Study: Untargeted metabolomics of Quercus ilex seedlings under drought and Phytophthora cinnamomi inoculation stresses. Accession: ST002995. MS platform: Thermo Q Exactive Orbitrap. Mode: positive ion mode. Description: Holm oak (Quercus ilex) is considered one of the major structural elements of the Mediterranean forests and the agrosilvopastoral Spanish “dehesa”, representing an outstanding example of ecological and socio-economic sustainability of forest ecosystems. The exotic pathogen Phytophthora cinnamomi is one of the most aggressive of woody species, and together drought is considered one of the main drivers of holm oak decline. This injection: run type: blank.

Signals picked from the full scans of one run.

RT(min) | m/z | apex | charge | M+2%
10.12 | 395.2760 | 4.8e5 | - | -
10.12 | 399.2708 | 4.3e5 | - | -
10.12 | 344.3151 | 2.6e5 | - | -
10.12 | 182.0286 | 2.2e5 | - | -
10.12 | 293.2083 | 9.9e5 | - | -
10.12 | 271.2262 | 4.2e5 | - | -
10.12 | 605.4227 | 3.2e5 | - | -
10.12 | 338.2656 | 3.1e5 | - | -
10.12 | 160.0453 | 2.4e5 | - | -
10.12 | 200.9453 | 2.3e5 | - | -
10.12 | 106.0403 | 2.2e5 | - | -
10.12 | 185.1061 | 2.2e5 | - | -
10.12 | 116.0704 | 2.1e5 | - | -
10.13 | 317.1632 | 4.3e5 | - | -
10.13 | 443.2970 | 3.4e5 | - | -
10.13 | 201.0063 | 2.8e5 | - | -
10.13 | 223.2052 | 2.7e5 | - | -
10.13 | 109.0646 | 2.6e5 | - | -
10.13 | 487.3230 | 3.5e5 | - | -
10.13 | 300.2894 | 2.3e5 | - | -
10.13 | 133.0395 | 2.2e5 | - | -
10.13 | 349.2343 | 2.2e5 | - | -
10.13 | 136.0040 | 2.1e5 | - | -
10.13 | 89.0594 | 2.1e5 | - | -
10.14 | 263.1976 | 6.8e5 | - | -
10.14 | 79.0210 | 2.7e5 | - | -
10.14 | 131.1621 | 2.6e5 | - | -
10.14 | 164.0011 | 2.5e5 | - | -
10.14 | 130.0174 | 2.5e5 | - | -
10.14 | 123.0550 | 2.5e5 | - | -
10.14 | 195.0654 | 2.3e5 | - | -
10.14 | 164.9900 | 2.5e5 | - | -
10.14 | 109.0626 | 2.4e5 | - | -
10.14 | 223.0934 | 2.3e5 | - | -
10.15 | 111.0803 | 2.5e5 | - | -
10.15 | 386.2953 | 2.2e5 | - | -
10.15 | 283.2239 | 8.4e5 | - | -
10.15 | 428.3725 | 4.6e5 | - | -
10.15 | 181.0015 | 2.8e5 | - | -
10.15 | 187.0934 | 2.7e5 | - | -
10.15 | 321.2187 | 2.3e5 | - | -
10.15 | 257.1353 | 2.2e5 | - | -
10.16 | 269.2471 | 3.1e5 | - | -
10.16 | 187.0574 | 2.3e5 | - | -
10.16 | 133.0395 | 2.3e5 | - | -
10.16 | 485.1117 | 6.1e5 | - | -
10.16 | 213.1454 | 3.5e5 | - | -
10.16 | 335.0958 | 2.7e5 | - | -
10.16 | 314.9309 | 2.5e5 | - | -
10.16 | 424.3626 | 2.5e5 | - | -
10.16 | 143.0681 | 2.1e5 | - | -
10.17 | 327.2501 | 4.1e5 | - | -
10.17 | 160.9527 | 2.7e5 | - | -
10.17 | 275.1977 | 2.7e5 | - | -
10.17 | 575.2828 | 2.6e5 | - | -
10.17 | 402.2582 | 2.6e5 | - | -
10.17 | 237.0739 | 2.5e5 | - | -
10.17 | 167.9877 | 2.3e5 | - | -
10.17 | 267.1198 | 2.3e5 | - | -
10.17 | 367.3676 | 6.8e5 | - | -
10.17 | 144.0628 | 5.0e5 | - | -
10.17 | 477.2239 | 3.4e5 | - | -
10.17 | 227.0886 | 2.5e5 | - | -
10.17 | 133.9613 | 2.4e5 | - | -
10.17 | 385.1535 | 2.4e5 | - | -
10.17 | 85.9628 | 2.4e5 | - | -
10.17 | 203.0525 | 2.2e5 | - | -
10.18 | 235.2052 | 1.1e6 | - | -
10.18 | 331.2238 | 9.2e5 | - | -
10.18 | 380.2454 | 2.8e5 | - | -
10.18 | 161.9692 | 2.2e5 | - | -
10.18 | 217.0468 | 2.2e5 | - | -
10.18 | 427.2447 | 5.7e5 | - | -
10.18 | 619.3089 | 3.4e5 | - | -
10.18 | 644.4932 | 2.7e5 | - | -
10.18 | 579.2917 | 2.5e5 | - | -
10.18 | 371.2763 | 2.4e5 | - | -
10.18 | 200.9452 | 2.2e5 | - | -
10.19 | 119.0853 | 6.5e5 | - | -
10.19 | 265.2521 | 4.4e5 | - | -
10.19 | 345.2369 | 3.5e5 | - | -
10.19 | 98.9610 | 2.6e5 | - | -
10.19 | 318.2995 | 2.6e5 | - | -
10.19 | 649.4483 | 2.5e5 | - | -
10.19 | 164.0011 | 2.3e5 | - | -
10.20 | 116.9813 | 7.7e5 | - | -
10.20 | 124.0755 | 2.8e5 | - | -
10.20 | 311.2187 | 2.5e5 | - | -
10.20 | 139.1116 | 2.3e5 | - | -
10.20 | 739.3803 | 1.7e6 | 1 | -
10.21 | 371.1619 | 5.6e5 | - | -
10.21 | 440.4088 | 3.2e5 | - | -
10.21 | 343.1875 | 3.1e5 | - | -
10.21 | 193.0553 | 2.7e5 | - | -
10.21 | 375.2499 | 7.3e5 | - | -
10.21 | 133.0395 | 2.4e5 | - | -
10.22 | 419.2759 | 4.7e5 | - | -
10.22 | 253.2134 | 4.4e5 | - | -
10.22 | 233.1467 | 3.1e5 | - | -
10.22 | 429.2606 | 3.0e5 | - | -
10.22 | 203.1831 | 2.5e5 | - | -
10.22 | 248.9369 | 2.4e5 | - | -
10.22 | 293.2452 | 2.2e5 | - | -
10.22 | 127.0735 | 2.1e5 | - | -
10.23 | 339.1571 | 5.8e5 | - | -
10.23 | 352.2452 | 4.3e5 | - | -
10.23 | 463.3020 | 3.6e5 | - | -
10.23 | 349.1814 | 2.7e5 | - | -
10.23 | 318.1177 | 2.5e5 | - | -
10.23 | 191.9714 | 2.4e5 | - | -
10.23 | 109.0646 | 2.2e5 | - | -
10.23 | 116.9816 | 8.9e5 | - | -
10.23 | 189.0430 | 3.3e5 | - | -
10.23 | 171.0736 | 3.2e5 | - | -
10.23 | 507.3284 | 2.8e5 | - | -
10.23 | 98.9610 | 2.4e5 | - | -
10.23 | 113.0594 | 2.3e5 | - | -
10.24 | 201.0063 | 3.3e5 | - | -
10.24 | 193.0831 | 3.2e5 | - | -
10.24 | 307.2030 | 2.8e5 | - | -
10.24 | 174.0815 | 2.5e5 | - | -
10.24 | 206.0890 | 2.3e5 | - | -
10.24 | 164.1278 | 3.3e5 | - | -
10.24 | 83.0101 | 2.8e5 | - | -
10.24 | 269.0969 | 2.7e5 | - | -
10.24 | 257.1353 | 2.5e5 | - | -
10.25 | 384.1928 | 1.5e6 | - | -
10.25 | 164.9903 | 2.6e5 | - | -
10.25 | 76.0472 | 2.5e5 | - | -
10.25 | 182.0286 | 2.2e5 | - | -
10.25 | 250.0859 | 3.4e5 | - | -
10.25 | 265.2521 | 2.3e5 | - | -
10.26 | 271.2262 | 2.9e5 | - | -
10.26 | 241.1406 | 2.7e5 | - | -
10.26 | 116.0704 | 2.6e5 | - | -
10.26 | 125.0959 | 2.3e5 | - | -
10.26 | 293.2083 | 1.3e6 | - | -
10.26 | 106.0403 | 2.3e5 | - | -
10.26 | 443.2973 | 2.3e5 | - | -
10.26 | 267.1199 | 2.2e5 | - | -
10.27 | 365.2656 | 1.2e6 | - | -
10.27 | 374.3774 | 3.9e5 | - | -
10.27 | 139.1115 | 2.4e5 | - | -
10.27 | 263.1977 | 1.6e6 | - | -
10.27 | 336.3102 | 1.0e6 | - | -
10.27 | 151.0961 | 7.0e5 | - | -
10.27 | 241.2158 | 3.7e5 | - | -
10.27 | 259.2051 | 3.5e5 | - | -
10.27 | 235.0095 | 2.9e5 | - | -
10.27 | 229.1405 | 2.9e5 | - | -
10.27 | 185.1061 | 2.6e5 | - | -
10.27 | 203.1133 | 2.4e5 | - | -
10.27 | 107.0370 | 2.3e5 | - | -
10.27 | 133.9612 | 2.2e5 | - | -
10.28 | 380.3364 | 2.0e6 | 1 | -
10.28 | 363.3099 | 9.1e5 | - | -
10.28 | 195.1225 | 4.7e5 | - | -
10.28 | 139.9876 | 3.2e5 | - | -
10.28 | 427.2449 | 2.9e5 | - | -
10.28 | 169.0831 | 2.8e5 | - | -
10.28 | 248.9371 | 2.5e5 | - | -
10.29 | 201.1132 | 3.4e5 | - | -
10.29 | 225.9993 | 2.6e5 | - | -
10.29 | 325.2707 | 2.4e5 | - | -
10.29 | 150.1275 | 2.1e5 | - | -
10.29 | 424.3625 | 2.0e6 | 1 | -
10.29 | 407.3360 | 5.2e5 | - | -
10.29 | 405.3331 | 3.8e5 | - | -
10.29 | 358.3672 | 3.7e5 | - | -
10.29 | 285.2420 | 2.9e5 | - | -
10.29 | 186.9676 | 2.8e5 | - | -
10.29 | 259.0935 | 2.6e5 | - | -
10.29 | 155.0007 | 2.3e5 | - | -
10.30 | 561.3965 | 1.8e6 | 1 | -
10.30 | 325.2344 | 1.6e6 | 1 | -
10.30 | 605.4225 | 9.7e5 | - | -
10.30 | 451.3621 | 5.2e5 | - | -
10.30 | 601.4705 | 3.7e5 | - | -
10.30 | 239.1484 | 2.6e5 | - | -
10.30 | 104.1067 | 2.5e5 | - | -
10.30 | 281.1722 | 2.2e5 | - | -
10.30 | 644.4933 | 4.3e5 | - | -
10.30 | 495.3881 | 3.0e5 | - | -
10.30 | 314.9307 | 2.2e5 | - | -
10.31 | 556.4410 | 1.7e6 | 1 | -
10.31 | 371.1619 | 3.4e5 | - | -
10.31 | 237.1091 | 2.9e5 | - | -
10.31 | 176.9825 | 2.5e5 | - | -
10.31 | 298.8768 | 2.4e5 | - | -
10.31 | 369.1279 | 2.4e5 | - | -
10.31 | 346.9572 | 2.3e5 | - | -
10.31 | 486.8664 | 2.3e5 | - | -
10.31 | 600.4671 | 9.3e5 | - | -
10.31 | 518.3736 | 8.8e5 | - | -
10.31 | 352.2452 | 4.5e5 | - | -
10.32 | 306.2479 | 7.7e5 | - | -
10.32 | 367.2450 | 5.3e5 | - | -
10.32 | 141.0900 | 3.3e5 | - | -
10.32 | 276.2295 | 3.1e5 | - | -
10.32 | 519.3310 | 2.7e5 | - | -
